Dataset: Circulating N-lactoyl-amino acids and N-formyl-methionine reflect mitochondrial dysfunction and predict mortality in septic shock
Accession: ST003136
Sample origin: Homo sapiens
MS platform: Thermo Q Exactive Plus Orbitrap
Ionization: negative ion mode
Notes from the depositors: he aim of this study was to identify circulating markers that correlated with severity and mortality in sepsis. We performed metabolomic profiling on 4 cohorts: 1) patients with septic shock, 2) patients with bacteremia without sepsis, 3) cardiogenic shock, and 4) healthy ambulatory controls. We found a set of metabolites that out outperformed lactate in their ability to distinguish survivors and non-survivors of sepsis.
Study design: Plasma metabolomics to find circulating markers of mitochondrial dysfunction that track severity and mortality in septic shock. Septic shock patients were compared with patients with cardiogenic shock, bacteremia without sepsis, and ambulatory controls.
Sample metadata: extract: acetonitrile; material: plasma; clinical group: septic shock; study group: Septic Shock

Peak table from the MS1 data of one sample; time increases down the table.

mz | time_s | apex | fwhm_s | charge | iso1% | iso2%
207.012 | 87 | 1.2e6 | 6 | - | - | -
159.064 | 87 | 1.2e6 | 8 | - | - | -
185.155 | 87 | 1.1e6 | 7 | 1 | 19 | -
248.003 | 87 | 1.1e6 | 3 | - | - | -
253.065 | 87 | 8.0e5 | 5 | - | - | -
524.124 | 87 | 6.4e5 | 3 | - | - | -
451.064 | 87 | 5.9e5 | 5 | - | - | -
466.096 | 87 | 5.3e5 | 5 | - | - | -
224.803 | 87 | 5.0e5 | 3 | - | - | -
595.495 | 87 | 4.4e5 | 8 | - | - | -
135.045 | 87 | 4.3e5 | 7 | - | - | -
338.270 | 87 | 4.1e5 | 6 | - | - | -
419.208 | 87 | 4.0e5 | 3 | - | - | -
203.002 | 87 | 3.4e5 | 5 | - | - | -
573.452 | 87 | 3.4e5 | 7 | - | - | -
227.129 | 87 | 3.2e5 | 6 | - | - | -
596.498 | 87 | 3.0e5 | 8 | - | - | -
325.108 | 87 | 2.8e5 | 8 | - | - | -
215.997 | 87 | 2.3e5 | 5 | - | - | -
167.038 | 87 | 2.2e5 | 6 | - | - | -
130.931 | 87 | 1.8e5 | 12 | - | - | -
96.960 | 87 | 1.8e5 | 10 | - | - | -
113.061 | 87 | 1.5e5 | 7 | - | - | -
231.553 | 87 | 1.4e5 | 6 | - | - | -
79.957 | 88 | 1.1e6 | 6 | - | - | -
225.060 | 88 | 9.7e5 | 7 | - | - | -
592.222 | 88 | 9.4e5 | 3 | - | - | -
489.115 | 88 | 7.3e5 | 3 | - | - | -
593.479 | 88 | 6.4e5 | 10 | - | - | -
225.070 | 88 | 6.2e5 | 5 | - | - | -
107.038 | 88 | 5.5e5 | 10 | - | - | -
173.987 | 88 | 5.2e5 | 6 | - | - | -
324.254 | 88 | 3.7e5 | 5 | - | - | -
133.992 | 88 | 3.2e5 | 6 | - | - | -
291.197 | 88 | 3.1e5 | 7 | - | - | -
115.040 | 88 | 3.0e5 | 10 | - | - | -
398.001 | 88 | 2.6e5 | 5 | - | - | -
892.606 | 88 | 2.4e5 | 6 | - | - | -
219.139 | 88 | 2.3e5 | 5 | - | - | -
285.244 | 88 | 2.1e5 | 5 | - | - | -
336.255 | 88 | 1.9e5 | 7 | - | - | -
266.059 | 88 | 1.8e5 | 5 | - | - | -
153.023 | 88 | 1.7e5 | 6 | - | - | -
200.039 | 90 | 1.4e6 | 6 | - | - | -
181.123 | 90 | 1.4e6 | 9 | 1 | 11 | -
864.576 | 90 | 7.8e5 | 6 | 1 | 71 | -
329.176 | 90 | 6.5e5 | 6 | 1 | 27 | -
181.992 | 90 | 5.4e5 | 6 | - | - | -
149.134 | 90 | 5.3e5 | 7 | - | - | -
243.078 | 90 | 5.0e5 | 5 | - | - | -
397.179 | 90 | 4.7e5 | 6 | - | - | -
265.181 | 90 | 4.2e5 | 10 | - | - | -
621.336 | 90 | 4.1e5 | 5 | - | - | -
369.115 | 90 | 3.8e5 | 5 | - | - | -
484.145 | 90 | 3.7e5 | 5 | - | - | -
852.613 | 90 | 3.3e5 | 6 | - | - | -
486.142 | 90 | 3.0e5 | 3 | - | - | -
225.113 | 90 | 2.8e5 | 12 | - | - | -
508.189 | 90 | 2.5e5 | 8 | - | - | -
703.414 | 90 | 1.8e5 | 5 | - | - | -
586.200 | 90 | 1.7e5 | 5 | - | - | -
375.203 | 90 | 1.5e5 | 8 | - | - | -
229.001 | 90 | 1.2e5 | 9 | - | - | -
243.197 | 91 | 1.4e6 | 10 | 1 | 18 | -
868.607 | 91 | 1.1e6 | 7 | 1 | 63 | 29
427.165 | 91 | 1.1e6 | 6 | - | - | -
866.591 | 91 | 8.8e5 | 6 | 1 | 41 | -
236.105 | 91 | 6.4e5 | 6 | - | - | -
382.006 | 91 | 5.9e5 | 7 | - | - | -
180.067 | 91 | 5.0e5 | 7 | - | - | -
823.561 | 91 | 5.0e5 | 6 | - | - | -
407.208 | 91 | 4.8e5 | 6 | - | - | -
499.234 | 91 | 4.8e5 | 6 | - | - | -
513.275 | 91 | 4.1e5 | 7 | - | - | -
189.017 | 91 | 3.9e5 | 6 | - | - | -
361.202 | 91 | 3.1e5 | 8 | - | - | -
337.238 | 91 | 2.5e5 | 9 | - | - | -
296.223 | 91 | 2.3e5 | 5 | - | - | -
838.560 | 91 | 2.3e5 | 5 | - | - | -
309.171 | 91 | 2.3e5 | 7 | - | - | -
312.254 | 91 | 2.1e5 | 6 | - | - | -
425.140 | 91 | 2.1e5 | 5 | - | - | -
105.795 | 91 | 2.1e5 | 5 | - | - | -
851.595 | 91 | 1.9e5 | 6 | - | - | -
826.596 | 91 | 1.8e5 | 5 | - | - | -
194.977 | 91 | 1.3e5 | 6 | - | - | -
222.992 | 91 | 9.3e4 | 5 | - | - | -
473.348 | 92 | 5.1e5 | 6 | - | - | -
748.529 | 92 | 4.7e5 | 5 | 1 | 43 | -
390.323 | 92 | 4.5e5 | 5 | - | - | -
593.304 | 92 | 4.2e5 | 5 | - | - | -
152.986 | 92 | 4.0e5 | 7 | - | - | -
445.333 | 92 | 3.4e5 | 9 | - | - | -
722.514 | 92 | 3.3e5 | 5 | - | - | -
591.463 | 92 | 3.0e5 | 8 | - | - | -
463.143 | 92 | 2.5e5 | 6 | - | - | -
825.578 | 92 | 2.5e5 | 7 | - | - | -
594.483 | 92 | 2.2e5 | 12 | - | - | -
175.051 | 92 | 2.1e5 | 7 | - | - | -
774.544 | 92 | 2.1e5 | 5 | - | - | -
487.187 | 92 | 1.8e5 | 5 | - | - | -
220.147 | 92 | 1.5e5 | 5 | - | - | -
225.982 | 92 | 9.9e4 | 5 | - | - | -
844.607 | 93 | 1.4e6 | 7 | 1 | 50 | 15
239.033 | 93 | 1.1e6 | 6 | - | - | -
284.223 | 93 | 8.9e5 | 6 | - | - | -
766.539 | 93 | 8.3e5 | 5 | - | - | -
799.561 | 93 | 8.1e5 | 7 | 1 | 44 | -
762.508 | 93 | 6.7e5 | 5 | 1 | 48 | -
282.208 | 93 | 5.9e5 | 7 | - | - | -
738.508 | 93 | 5.0e5 | 5 | - | - | -
173.072 | 93 | 4.0e5 | 9 | - | - | -
191.108 | 93 | 3.9e5 | 9 | - | - | -
764.521 | 93 | 3.4e5 | 5 | - | - | -
147.118 | 93 | 3.4e5 | 6 | - | - | -
195.033 | 93 | 3.1e5 | 8 | - | - | -
814.561 | 93 | 3.0e5 | 6 | 1 | 59 | -
750.545 | 93 | 2.8e5 | 5 | - | - | -
248.080 | 93 | 2.7e5 | 7 | - | - | -
442.028 | 93 | 2.2e5 | 6 | - | - | -
171.012 | 93 | 2.1e5 | 6 | - | - | -
177.982 | 93 | 2.0e5 | 6 | - | - | -
215.129 | 93 | 1.9e5 | 6 | - | - | -
227.165 | 93 | 1.9e5 | 7 | - | - | -
333.207 | 93 | 1.6e5 | 9 | - | - | -
191.002 | 93 | 1.3e5 | 5 | - | - | -
236.002 | 93 | 1.2e5 | 6 | - | - | -
152.012 | 93 | 9.0e4 | 5 | - | - | -
229.181 | 93 | 8.8e4 | 10 | - | - | -
215.033 | 94 | 9.2e5 | 6 | - | - | -
429.301 | 94 | 8.6e5 | 6 | - | - | -
244.138 | 94 | 6.8e5 | 5 | - | - | -
135.056 | 94 | 4.7e5 | 12 | - | - | -
254.073 | 94 | 3.4e5 | 10 | - | - | -
217.048 | 94 | 3.3e5 | 5 | - | - | -
801.576 | 94 | 3.1e5 | 8 | - | - | -
714.508 | 94 | 3.1e5 | 3 | - | - | -
180.103 | 94 | 3.0e5 | 5 | - | - | -
790.562 | 94 | 2.9e5 | 6 | 1 | 52 | -
742.541 | 94 | 2.9e5 | 5 | 1 | 64 | -
335.223 | 94 | 2.5e5 | 12 | - | - | -
827.595 | 94 | 2.5e5 | 8 | - | - | -
408.239 | 94 | 2.4e5 | 6 | - | - | -
247.073 | 94 | 2.3e5 | 6 | - | - | -
342.265 | 94 | 1.9e5 | 5 | - | - | -
280.612 | 94 | 1.8e5 | 6 | - | - | -
108.022 | 94 | 1.3e5 | 8 | - | - | -
227.997 | 95 | 1.2e6 | 10 | - | - | -
84.951 | 95 | 1.2e6 | 8 | - | - | -
256.192 | 95 | 8.6e5 | 5 | - | - | -
115.076 | 95 | 6.9e5 | 16 | - | - | -
289.008 | 95 | 4.8e5 | 5 | - | - | -
362.291 | 95 | 4.5e5 | 6 | - | - | -
242.122 | 95 | 4.0e5 | 5 | - | - | -
248.990 | 95 | 3.8e5 | 5 | - | - | -
156.067 | 95 | 3.6e5 | 5 | - | - | -
148.973 | 95 | 3.2e5 | 6 | - | - | -
291.124 | 95 | 3.0e5 | 5 | - | - | -
238.153 | 95 | 3.0e5 | 7 | - | - | -
233.057 | 95 | 2.4e5 | 8 | - | - | -
387.185 | 95 | 2.4e5 | 6 | - | - | -
217.145 | 95 | 1.9e5 | 5 | - | - | -
159.066 | 95 | 1.6e5 | 7 | - | - | -
322.177 | 95 | 1.5e5 | 8 | - | - | -
95.014 | 95 | 1.3e5 | 6 | - | - | -
109.029 | 95 | 1.1e5 | 8 | - | - | -
315.254 | 96 | 1.1e6 | 6 | - | - | -
185.097 | 96 | 1.1e6 | 3 | - | - | -
254.176 | 96 | 1.1e6 | 5 | - | - | -
509.289 | 96 | 1.1e6 | 3 | - | - | -
293.140 | 96 | 1.0e6 | 5 | 1 | 29 | -
201.150 | 96 | 9.8e5 | 3 | - | - | -
507.273 | 96 | 9.7e5 | 3 | 1 | 25 | -
169.066 | 96 | 9.5e5 | 3 | - | - | -
233.043 | 96 | 9.3e5 | 5 | - | - | -
199.098 | 96 | 8.4e5 | 6 | - | - | -
313.239 | 96 | 8.3e5 | 6 | - | - | -
158.037 | 96 | 8.1e5 | 5 | - | - | -
163.040 | 96 | 8.0e5 | 3 | - | - | -
221.082 | 96 | 7.9e5 | 3 | - | - | -
253.145 | 96 | 7.8e5 | 5 | - | - | -
183.103 | 96 | 7.5e5 | 6 | - | - | -
98.025 | 96 | 7.0e5 | 7 | - | - | -
121.102 | 96 | 7.0e5 | 5 | - | - | -
280.623 | 96 | 5.5e5 | 3 | - | - | -
311.223 | 96 | 5.3e5 | 5 | - | - | -
199.134 | 96 | 4.9e5 | 5 | - | - | -
283.025 | 96 | 4.9e5 | 5 | - | - | -
163.076 | 96 | 4.8e5 | 8 | - | - | -
861.550 | 96 | 3.8e5 | 5 | - | - | -
248.096 | 96 | 3.7e5 | 3 | - | - | -
308.162 | 96 | 3.6e5 | 8 | - | - | -
285.207 | 96 | 3.4e5 | 6 | - | - | -
272.133 | 96 | 2.9e5 | 5 | - | - | -
283.192 | 96 | 2.9e5 | 5 | - | - | -
857.518 | 96 | 2.9e5 | 3 | - | - | -
431.317 | 96 | 2.8e5 | 7 | - | - | -
183.066 | 96 | 2.7e5 | 6 | - | - | -
375.182 | 96 | 2.5e5 | 3 | - | - | -
431.211 | 96 | 2.4e5 | 7 | - | - | -
483.273 | 96 | 2.3e5 | 3 | - | - | -
457.156 | 96 | 2.1e5 | 6 | - | - | -
181.087 | 96 | 2.0e5 | 5 | - | - | -
537.416 | 96 | 2.0e5 | 6 | - | - | -
233.067 | 96 | 2.0e5 | 6 | - | - | -
883.534 | 96 | 1.8e5 | 3 | - | - | -
217.108 | 96 | 1.4e5 | 3 | - | - | -
244.101 | 96 | 1.4e5 | 5 | - | - | -
181.051 | 96 | 1.4e5 | 7 | - | - | -
265.075 | 96 | 1.2e5 | 7 | - | - | -
411.203 | 98 | 1.1e6 | 5 | - | - | -
205.135 | 98 | 7.9e5 | 5 | - | - | -
173.118 | 98 | 7.2e5 | 9 | - | - | -
262.070 | 98 | 6.2e5 | 6 | 2 | 29 | -
521.113 | 98 | 6.1e5 | 3 | - | - | -
209.118 | 98 | 5.7e5 | 6 | - | - | -
761.581 | 98 | 4.5e5 | 7 | 1 | 50 | -
759.566 | 98 | 4.4e5 | 7 | - | - | -
548.124 | 98 | 4.2e5 | 5 | - | - | -
523.110 | 98 | 4.0e5 | 3 | - | - | -
484.365 | 98 | 3.6e5 | 5 | - | - | -
553.236 | 98 | 3.5e5 | 5 | - | - | -
594.226 | 98 | 3.0e5 | 5 | - | - | -
287.223 | 98 | 2.9e5 | 13 | - | - | -
329.234 | 98 | 2.1e5 | 9 | - | - | -
108.046 | 98 | 1.9e5 | 9 | - | - | -
153.056 | 98 | 1.7e5 | 7 | - | - | -
272.054 | 98 | 1.4e5 | 5 | - | - | -
787.598 | 98 | 1.3e5 | 6 | - | - | -
733.550 | 98 | 1.2e5 | 7 | - | - | -
281.176 | 98 | 8.8e4 | 6 | - | - | -
567.215 | 99 | 9.4e5 | 6 | 1 | 31 | 28
138.056 | 99 | 8.2e5 | 12 | - | - | -
498.290 | 99 | 4.2e5 | 6 | - | - | -
363.218 | 99 | 3.5e5 | 5 | - | - | -
85.030 | 99 | 2.6e5 | 20 | - | - | -
491.265 | 99 | 2.3e5 | 6 | - | - | -
164.039 | 99 | 9.3e4 | 7 | - | - | -
139.076 | 99 | 8.9e4 | 24 | - | - | -
317.197 | 99 | 7.2e4 | 10 | - | - | -
493.281 | 100 | 9.4e5 | 5 | 1 | 30 | -
527.159 | 100 | 6.3e5 | 7 | 1 | 24 | 41
406.224 | 100 | 5.1e5 | 8 | 1 | 29 | -
211.059 | 100 | 3.2e5 | 6 | - | - | -
569.231 | 100 | 3.2e5 | 5 | - | - | -
424.198 | 100 | 2.3e5 | 8 | - | - | -
499.189 | 100 | 2.2e5 | 6 | - | - | -
222.114 | 100 | 1.5e5 | 5 | - | - | -
263.129 | 100 | 1.3e5 | 4 | - | - | -
482.173 | 100 | 1.2e5 | 6 | - | - | -
128.072 | 100 | 7.7e4 | 15 | - | - | -
140.992 | 100 | 7.5e4 | 13 | - | - | -
426.214 | 101 | 9.4e5 | 13 | 1 | 26 | -
283.109 | 101 | 8.3e5 | 8 | 1 | 18 | -
246.038 | 101 | 3.5e5 | 5 | - | - | -
502.163 | 101 | 3.3e5 | 5 | 1 | 27 | -
328.232 | 101 | 1.2e5 | 5 | - | - | -
530.173 | 101 | 1.2e5 | 5 | - | - | -
309.034 | 101 | 9.3e4 | 10 | - | - | -
125.900 | 101 | 7.6e4 | 8 | - | - | -
371.157 | 101 | 7.2e4 | 12 | - | - | -
146.966 | 102 | 5.0e5 | 6 | - | - | -
336.160 | 102 | 4.9e5 | 5 | 2 | 26 | -
397.223 | 102 | 2.2e5 | 5 | - | - | -
129.072 | 102 | 1.7e5 | 7 | - | - | -
265.946 | 102 | 1.7e5 | 5 | - | - | -
267.944 | 102 | 1.6e5 | 3 | - | - | -
602.347 | 103 | 3.0e5 | 6 | - | - | -
565.362 | 103 | 2.6e5 | 5 | - | - | -
255.620 | 103 | 2.0e5 | 5 | - | - | -
355.168 | 103 | 1.4e5 | 5 | - | - | -
481.280 | 103 | 1.3e5 | 5 | - | - | -
113.036 | 103 | 1.0e5 | 27 | - | - | -
580.362 | 105 | 1.4e6 | 6 | 1 | 27 | -
249.007 | 105 | 1.1e6 | 5 | - | - | -
110.976 | 105 | 4.9e5 | 7 | - | - | -
431.138 | 105 | 3.5e5 | 7 | - | - | -
277.998 | 105 | 2.8e5 | 6 | - | - | -
510.254 | 105 | 2.7e5 | 5 | - | - | -
99.986 | 105 | 2.4e5 | 6 | - | - | -
563.347 | 105 | 2.1e5 | 6 | - | - | -
173.035 | 105 | 2.0e5 | 5 | - | - | -
371.171 | 105 | 1.4e5 | 6 | - | - | -
225.008 | 105 | 1.2e5 | 7 | - | - | -
599.163 | 105 | 7.4e4 | 5 | - | - | -
646.219 | 106 | 1.1e6 | 8 | 1 | 28 | -
578.346 | 106 | 1.0e6 | 6 | 1 | 27 | -
247.003 | 106 | 5.9e5 | 9 | - | - | -
129.041 | 106 | 3.0e5 | 8 | - | - | -
449.256 | 106 | 2.1e5 | 6 | - | - | -
561.332 | 106 | 1.5e5 | 6 | - | - | -
300.200 | 106 | 1.5e5 | 6 | - | - | -
129.084 | 106 | 1.4e5 | 9 | - | - | -
234.037 | 106 | 1.3e5 | 8 | - | - | -
129.027 | 106 | 1.3e5 | 9 | - | - | -
141.067 | 106 | 1.0e5 | 6 | - | - | -
601.133 | 106 | 7.8e4 | 6 | - | - | -
537.331 | 107 | 7.4e5 | 6 | 1 | 24 | -
133.992 | 107 | 6.4e5 | 3 | - | - | -
524.279 | 107 | 2.5e5 | 7 | - | - | -
261.098 | 107 | 2.0e5 | 9 | - | - | -
298.987 | 107 | 1.6e5 | 9 | - | - | -
109.041 | 107 | 1.1e5 | 42 | - | - | -
516.390 | 107 | 1.1e5 | 8 | - | - | -
177.040 | 107 | 7.4e4 | 10 | - | - | -
215.082 | 107 | 6.8e4 | 9 | - | - | -
129.092 | 108 | 9.9e5 | 7 | 1 | 8 | -
480.309 | 108 | 8.4e5 | 6 | 1 | 19 | -
129.051 | 108 | 8.0e5 | 15 | - | - | -
129.052 | 108 | 6.0e5 | 13 | - | - | -
255.631 | 108 | 5.7e5 | 8 | 2 | 34 | -
191.056 | 108 | 4.0e5 | 12 | - | - | -
567.214 | 108 | 3.5e5 | 6 | - | - | -
500.279 | 108 | 3.4e5 | 6 | 1 | 31 | -
129.006 | 108 | 3.1e5 | 5 | - | - | -
129.064 | 108 | 1.4e5 | 12 | - | - | -
459.297 | 108 | 1.1e5 | 9 | - | - | -
954.314 | 108 | 1.0e5 | 8 | - | - | -
357.142 | 108 | 8.5e4 | 12 | - | - | -
956.327 | 108 | 8.1e4 | 8 | - | - | -
474.198 | 108 | 8.0e4 | 12 | - | - | -
131.035 | 108 | 7.7e4 | 29 | - | - | -
869.675 | 108 | 7.4e4 | 14 | - | - | -
880.382 | 108 | 6.4e4 | 6 | - | - | -
99.045 | 108 | 6.2e4 | 6 | - | - | -
453.177 | 109 | 1.2e6 | 7 | 1 | 24 | -
169.018 | 109 | 1.1e6 | 12 | - | - | -
179.057 | 109 | 1.0e6 | 13 | 1 | 9 | -
129.031 | 109 | 9.7e5 | 8 | - | - | -
203.997 | 109 | 7.7e5 | 10 | 1 | 12 | -
114.020 | 109 | 6.3e5 | 9 | - | - | -
366.065 | 109 | 5.8e5 | 10 | 1 | 26 | -
85.005 | 109 | 5.5e5 | 24 | - | - | -
478.295 | 109 | 4.9e5 | 6 | 1 | 26 | -
247.082 | 109 | 4.5e5 | 16 | - | - | -
394.057 | 109 | 3.7e5 | 9 | - | - | -
90.019 | 109 | 3.7e5 | 9 | - | - | -
129.008 | 109 | 2.7e5 | 12 | - | - | -
129.106 | 109 | 2.6e5 | 3 | - | - | -
759.567 | 109 | 2.5e5 | 6 | - | - | -
202.087 | 109 | 2.4e5 | 13 | - | - | -
442.168 | 109 | 2.2e5 | 7 | - | - | -
552.331 | 109 | 1.6e5 | 6 | - | - | -
461.123 | 109 | 1.5e5 | 7 | - | - | -
349.060 | 109 | 1.4e5 | 13 | - | - | -
157.050 | 109 | 1.2e5 | 12 | - | - | -
156.058 | 109 | 8.9e4 | 5 | - | - | -
152.011 | 109 | 8.8e4 | 14 | - | - | -
178.051 | 109 | 7.4e4 | 16 | - | - | -
87.009 | 110 | 1.2e6 | 9 | - | - | -
411.203 | 110 | 5.6e5 | 9 | 1 | 20 | -
885.550 | 110 | 5.5e5 | 8 | 1 | 60 | -
209.082 | 110 | 4.0e5 | 9 | - | - | -
164.035 | 110 | 3.5e5 | 17 | - | - | -
153.019 | 110 | 3.4e5 | 13 | - | - | -
223.065 | 110 | 3.2e5 | 7 | - | - | -
246.038 | 110 | 2.9e5 | 9 | - | - | -
399.203 | 110 | 2.2e5 | 7 | - | - | -
216.034 | 110 | 2.2e5 | 10 | - | - | -
202.027 | 110 | 1.8e5 | 22 | - | - | -
307.104 | 110 | 1.6e5 | 7 | - | - | -
197.118 | 110 | 1.0e5 | 20 | - | - | -
202.091 | 110 | 9.3e4 | 8 | - | - | -
174.056 | 110 | 8.9e4 | 16 | - | - | -
200.056 | 110 | 8.1e4 | 8 | - | - | -
133.066 | 110 | 6.4e4 | 6 | - | - | -
211.084 | 112 | 5.5e5 | 9 | - | - | -
498.290 | 112 | 4.4e5 | 8 | 1 | 38 | -
228.034 | 112 | 2.8e5 | 9 | - | - | -
268.028 | 112 | 2.1e5 | 17 | - | - | -
266.085 | 112 | 1.4e5 | 9 | - | - | -
117.071 | 112 | 1.3e5 | 12 | - | - | -
857.518 | 112 | 1.2e5 | 5 | - | - | -
397.187 | 112 | 8.1e4 | 21 | - | - | -
147.012 | 112 | 7.9e4 | 10 | - | - | -
138.020 | 112 | 7.5e4 | 22 | - | - | -
195.078 | 112 | 7.4e4 | 14 | - | - | -
225.080 | 112 | 7.0e4 | 5 | - | - | -
343.995 | 112 | 6.4e4 | 24 | - | - | -
282.992 | 113 | 1.2e6 | 15 | 1 | 12 | 4
281.977 | 113 | 1.0e6 | 14 | 1 | 11 | 88
382.097 | 113 | 7.3e5 | 10 | 1 | 22 | -
220.976 | 113 | 6.0e5 | 8 | - | - | -
156.024 | 113 | 4.6e5 | 10 | - | - | -
331.061 | 113 | 4.2e5 | 12 | 1 | 17 | -
130.066 | 113 | 4.0e5 | 10 | - | - | -
476.279 | 113 | 3.2e5 | 7 | - | - | -
257.176 | 113 | 2.5e5 | 31 | - | - | -
80.965 | 113 | 2.2e5 | 9 | - | - | -
427.270 | 113 | 2.1e5 | 10 | 1 | 31 | -
212.037 | 113 | 2.0e5 | 13 | - | - | -
268.997 | 113 | 1.8e5 | 12 | - | - | -
164.018 | 113 | 1.8e5 | 13 | - | - | -
861.549 | 113 | 1.6e5 | 6 | 1 | 47 | -
243.992 | 113 | 1.6e5 | 14 | - | - | -
257.070 | 113 | 1.5e5 | 13 | - | - | -
96.960 | 113 | 1.4e5 | 13 | - | - | -
212.129 | 113 | 1.3e5 | 13 | - | - | -
199.018 | 113 | 1.0e5 | 14 | - | - | -
505.126 | 113 | 9.6e4 | 13 | - | - | -
